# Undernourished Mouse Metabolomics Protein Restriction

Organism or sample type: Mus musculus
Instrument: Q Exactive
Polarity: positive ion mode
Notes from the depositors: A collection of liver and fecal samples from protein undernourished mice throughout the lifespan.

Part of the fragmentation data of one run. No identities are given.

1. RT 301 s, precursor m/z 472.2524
33-100%: 180.105 | 8-33%: 124.078 / 303.175 / 347.165 / 472.252 | 0-8%: 108.046 / 138.094 / 168.068

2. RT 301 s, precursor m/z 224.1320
33-100%: 93.071 / 165.057 / 224.132 | 8-33%: 58.066 / 60.082 / 79.055 / 91.056 / 119.051 / 121.067 | 0-8%: 77.040 / 95.051 / 105.046 / 155.978

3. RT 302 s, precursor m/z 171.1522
33-100%: 72.046 / 83.087 / 89.072 / 171.152 | 8-33%: 55.055 / 148.980 | 0-8%: 89.941 / 100.114 / 111.082

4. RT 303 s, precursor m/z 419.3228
33-100%: 57.071 / 71.087 / 85.103 / 149.026 | 0-8%: 121.030 / 127.150 / 191.065 / 217.849 / 244.013 / 323.227 / 365.715

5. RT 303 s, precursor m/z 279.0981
33-100%: 149.026 / 219.061 / 279.098 | 8-33%: 201.050 | 0-8%: 57.071 / 81.071 / 173.053

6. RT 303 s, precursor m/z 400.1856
33-100%: 126.024 / 137.062 / 177.094 | 8-33%: 69.071 / 81.071 / 163.078 / 275.170 | 0-8%: 108.013 / 109.103 / 121.067 / 191.110 / 257.158 / 264.130 / 400.186

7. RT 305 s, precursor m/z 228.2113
33-100%: 55.936 / 72.082 / 118.970 / 119.977 / 128.952 / 163.943 / 163.968 / 181.953 / 183.152 | 8-33%: 57.071 / 72.046 / 81.071 / 116.954

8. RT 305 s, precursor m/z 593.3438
33-100%: 285.164 / 343.170 / 344.178 / 593.342 | 8-33%: 136.078 / 164.073 / 211.126 / 212.134 / 225.142 / 271.148 / 468.256 | 0-8%: 270.141 / 283.148 / 469.264

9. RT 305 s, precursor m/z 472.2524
33-100%: 180.105 | 8-33%: 124.078 / 303.176 / 347.165 / 472.252 | 0-8%: 108.046 / 138.094 / 168.068

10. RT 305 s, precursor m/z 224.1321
33-100%: 93.071 / 165.057 / 224.132 | 8-33%: 58.066 / 60.082 / 79.056 / 91.056 / 121.067 | 0-8%: 95.051 / 105.046 / 113.966 / 119.051 / 155.977 / 200.976

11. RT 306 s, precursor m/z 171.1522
33-100%: 72.046 / 89.072 / 171.152 | 8-33%: 55.055 / 83.087 / 148.979 | 0-8%: 89.941 / 100.114 / 107.088 / 111.082 / 125.098 / 130.969

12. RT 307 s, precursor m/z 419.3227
33-100%: 57.071 / 71.087 / 85.103 / 149.026 | 0-8%: 81.072 / 121.031 / 127.150 / 138.080 / 167.036 / 171.035 / 279.087 / 314.808

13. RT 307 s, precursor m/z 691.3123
33-100%: 180.105 | 8-33%: 345.186 / 399.128 / 470.273 | 0-8%: 120.083 / 138.094 / 166.089 / 301.160 / 305.191

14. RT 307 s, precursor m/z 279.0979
33-100%: 149.026 / 219.060 / 279.098 | 8-33%: 201.050 | 0-8%: 67.055 / 81.071 / 97.067 / 124.089 / 173.054

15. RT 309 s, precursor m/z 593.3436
33-100%: 285.164 / 343.171 / 344.178 / 593.343 | 8-33%: 136.078 / 164.073 / 211.127 / 212.134 / 225.142 / 271.147 / 468.258 / 469.265 | 0-8%: 121.091 / 270.141

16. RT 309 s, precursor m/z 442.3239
33-100%: 353.253 / 371.263 | 8-33%: 67.055 / 70.066 / 81.071 / 93.072 / 95.087 / 105.072 / 107.087 / 145.104 / 157.104 / 159.119 / 335.242 / 389.275

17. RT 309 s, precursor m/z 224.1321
33-100%: 93.071 / 165.057 / 224.132 | 8-33%: 58.066 / 60.082 / 79.055 / 91.056 / 119.052 / 121.067 | 0-8%: 77.040 / 95.051 / 113.966 / 124.078 / 155.978

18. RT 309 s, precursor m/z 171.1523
33-100%: 72.046 / 89.072 / 171.152 | 8-33%: 55.055 / 83.087 / 100.114 | 0-8%: 111.083 / 148.980

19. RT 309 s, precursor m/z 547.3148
33-100%: 126.024 / 387.259 / 512.276 | 8-33%: 93.071 / 95.087 / 105.071 / 107.087 / 133.104 / 147.120 | 0-8%: 185.135 / 215.830 / 243.988 / 336.075 / 485.735

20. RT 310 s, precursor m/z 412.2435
33-100%: 67.055 / 81.071 / 95.087 / 277.220 / 279.236 | 8-33%: 71.087 / 83.087 / 93.071 / 99.082 / 109.103 / 151.115 / 179.146 / 295.232 / 359.195

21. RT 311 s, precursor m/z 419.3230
33-100%: 57.071 / 71.087 / 85.103 / 149.026 | 8-33%: 127.151 | 0-8%: 53.003 / 295.145

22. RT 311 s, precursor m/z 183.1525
33-100%: 72.082 | 8-33%: 57.071 / 113.966 | 0-8%: 100.077 / 156.141

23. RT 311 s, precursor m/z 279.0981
33-100%: 149.026 / 201.050 / 219.060 / 279.098 | 0-8%: 57.071 / 95.087 / 173.054 / 232.250

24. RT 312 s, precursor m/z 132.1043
33-100%: 86.098 | 8-33%: 88.006 / 89.003 / 97.011 | 0-8%: 69.071 / 98.009

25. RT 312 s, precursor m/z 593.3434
33-100%: 285.164 / 343.171 / 344.178 / 593.342 | 8-33%: 136.078 / 164.073 / 211.126 / 225.142 / 271.148 / 468.257 / 469.264 | 0-8%: 212.134 / 270.140 / 283.148

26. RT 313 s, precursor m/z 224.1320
33-100%: 93.071 / 165.057 / 224.132 | 8-33%: 58.066 / 60.082 / 79.056 / 91.056 / 121.067 | 0-8%: 95.051 / 105.046 / 113.966 / 119.051 / 124.077 / 200.975

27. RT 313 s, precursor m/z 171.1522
33-100%: 72.046 / 89.072 / 171.152 | 8-33%: 55.055 / 83.087 | 0-8%: 100.114 / 107.952 / 111.082

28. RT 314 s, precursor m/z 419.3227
33-100%: 57.071 / 71.087 / 85.103 / 149.026 | 8-33%: 127.150 | 0-8%: 215.060 / 295.146 / 342.739 / 386.324

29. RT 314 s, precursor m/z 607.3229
33-100%: 180.105 / 303.175 | 8-33%: 124.078 | 0-8%: 120.083 / 138.093 / 164.073 / 317.154 / 482.236

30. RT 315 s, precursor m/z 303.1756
33-100%: 180.105 | 8-33%: 124.078 / 303.174 | 0-8%: 96.082 / 120.083 / 138.094 / 243.152

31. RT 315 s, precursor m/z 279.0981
33-100%: 149.026 / 219.060 / 279.098 | 8-33%: 201.050 | 0-8%: 57.071 / 124.089 / 173.054 / 218.248

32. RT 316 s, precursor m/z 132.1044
33-100%: 86.098 | 8-33%: 88.006 / 89.003 | 0-8%: 69.071 / 97.011 / 98.009

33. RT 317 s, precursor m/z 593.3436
33-100%: 285.164 / 343.171 / 344.178 / 593.342 | 8-33%: 136.078 / 164.073 / 211.126 / 212.134 / 225.142 / 270.140 / 271.148 / 468.257 / 469.263 | 0-8%: 283.149

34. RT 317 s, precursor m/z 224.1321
33-100%: 93.071 / 165.057 / 224.132 | 8-33%: 58.066 / 60.082 / 79.056 / 91.056 / 119.051 / 121.067 | 0-8%: 95.051 / 105.047 / 141.961 / 155.978 / 200.976

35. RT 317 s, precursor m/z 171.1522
33-100%: 72.046 / 89.072 / 171.152 | 8-33%: 55.055 / 83.087 | 0-8%: 100.114 / 107.087 / 107.952 / 109.103 / 111.083 / 125.098 / 148.979

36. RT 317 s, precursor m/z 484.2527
33-100%: 359.165 | 8-33%: 110.062 / 152.073 / 166.089 / 180.105 / 271.148 / 303.175 / 331.171 / 484.249 | 0-8%: 138.093 / 164.073 / 258.139 / 299.145 / 313.159

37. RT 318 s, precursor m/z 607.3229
33-100%: 180.105 / 303.175 | 8-33%: 124.078 | 0-8%: 120.083 / 121.091 / 138.094 / 164.072 / 317.155 / 359.165 / 482.235

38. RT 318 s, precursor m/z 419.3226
33-100%: 57.071 / 71.087 / 85.102 / 149.026 | 8-33%: 127.150 | 0-8%: 115.091 / 121.030 / 295.148 / 372.012

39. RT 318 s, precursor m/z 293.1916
33-100%: 108.083 / 168.105 | 8-33%: 83.087 / 150.094 / 293.191 | 0-8%: 55.055 / 122.099 / 126.093

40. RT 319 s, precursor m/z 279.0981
33-100%: 149.026 / 219.060 / 279.098 | 8-33%: 201.049 | 0-8%: 57.071 / 92.051 / 173.055

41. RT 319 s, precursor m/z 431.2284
33-100%: 126.024 / 151.078 | 8-33%: 123.083 / 191.110 / 289.184 / 414.201 | 0-8%: 67.055 / 69.071 / 81.071 / 95.087 / 107.087 / 264.131 / 271.174 / 276.133

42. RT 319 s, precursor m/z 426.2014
33-100%: 165.094 | 8-33%: 126.024 / 137.098 / 149.099 / 203.110 / 283.175 / 301.185 / 426.201 | 0-8%: 55.055 / 81.071 / 93.071 / 109.103 / 119.088 / 189.094

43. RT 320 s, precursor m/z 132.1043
33-100%: 86.098 | 8-33%: 88.006 / 89.003 | 0-8%: 69.071 / 97.011 / 98.009

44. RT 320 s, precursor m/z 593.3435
33-100%: 285.165 / 343.171 / 344.178 / 593.343 | 8-33%: 136.078 / 164.073 / 211.127 / 225.142 / 271.148 / 468.256 / 469.265 | 0-8%: 212.134 / 270.141 / 283.149

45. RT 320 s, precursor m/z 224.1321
33-100%: 93.071 / 224.132 | 8-33%: 58.066 / 79.056 / 91.056 / 121.067 / 165.057 | 0-8%: 60.082 / 95.051 / 103.056 / 105.046 / 113.965 / 119.051 / 155.977

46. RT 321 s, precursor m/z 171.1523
33-100%: 72.046 / 89.072 / 171.152 | 8-33%: 55.055 / 83.087 | 0-8%: 100.114 / 109.103 / 125.098 / 148.979

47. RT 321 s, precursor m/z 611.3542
33-100%: 180.105 / 303.175 | 8-33%: 124.078 | 0-8%: 126.024 / 138.094 / 164.073 / 181.108 / 304.178 / 478.270 / 486.269 / 514.292

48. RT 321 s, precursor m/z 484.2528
33-100%: 359.166 | 8-33%: 110.062 / 152.073 / 166.089 / 180.105 / 271.148 / 299.144 / 303.176 / 331.170 | 0-8%: 108.083 / 114.866 / 174.215 / 226.114 / 273.048

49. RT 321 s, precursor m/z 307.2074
33-100%: 122.098 / 182.121 | 8-33%: 55.055 / 83.087 / 126.093 / 164.110 / 247.184 / 307.207

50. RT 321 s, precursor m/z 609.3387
33-100%: 180.105 / 303.175 | 8-33%: 124.078 / 484.251 | 0-8%: 120.083 / 138.094 / 164.073 / 304.179 / 466.240 / 591.328

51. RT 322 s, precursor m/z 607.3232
33-100%: 180.105 / 303.175 | 8-33%: 124.078 / 164.073 / 482.236 | 0-8%: 120.083 / 136.078 / 138.094

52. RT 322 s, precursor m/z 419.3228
33-100%: 57.071 / 71.087 / 85.103 / 149.026 | 0-8%: 121.029 / 127.151 / 206.068 / 280.692 / 294.243 / 315.302

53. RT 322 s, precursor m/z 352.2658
33-100%: 122.098 / 182.121 / 307.206 | 8-33%: 83.087 / 164.109 / 247.185 | 0-8%: 89.961 / 94.091 / 95.866 / 119.883 / 121.030 / 126.093 / 149.011 / 274.097

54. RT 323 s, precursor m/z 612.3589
33-100%: 180.105 | 8-33%: 124.078 / 138.094 / 181.108 / 303.175 / 304.178 | 0-8%: 126.024 / 305.190 / 462.272

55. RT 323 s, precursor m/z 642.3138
33-100%: 162.094 / 206.085 | 8-33%: 180.105 / 517.227 / 642.313 | 0-8%: 120.083 / 132.083 / 166.089 / 499.214

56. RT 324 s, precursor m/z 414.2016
33-100%: 126.024 / 151.078 | 8-33%: 95.087 / 123.082 / 191.110 / 289.185 | 0-8%: 105.072 / 177.093 / 264.131 / 271.174

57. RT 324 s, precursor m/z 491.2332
33-100%: 88.041 | 8-33%: 91.056 / 105.072 / 119.087 / 402.182 / 491.233 | 0-8%: 55.055 / 67.055 / 79.055 / 81.071 / 93.071 / 120.014 / 133.104 / 154.001

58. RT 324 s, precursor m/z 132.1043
33-100%: 86.098 | 8-33%: 88.006 / 89.003 | 0-8%: 69.071 / 97.011 / 98.009

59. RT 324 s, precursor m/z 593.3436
33-100%: 285.164 / 343.171 / 344.178 / 593.343 | 8-33%: 136.078 / 164.073 / 180.105 / 211.126 / 212.134 / 225.142 / 271.149 / 468.258 | 0-8%: 270.141 / 469.266

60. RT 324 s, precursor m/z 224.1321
33-100%: 93.071 / 165.057 / 224.132 | 8-33%: 58.066 / 79.055 / 91.056 / 119.051 / 121.067 | 0-8%: 60.082 / 95.051 / 105.046 / 113.966 / 155.978 / 200.975
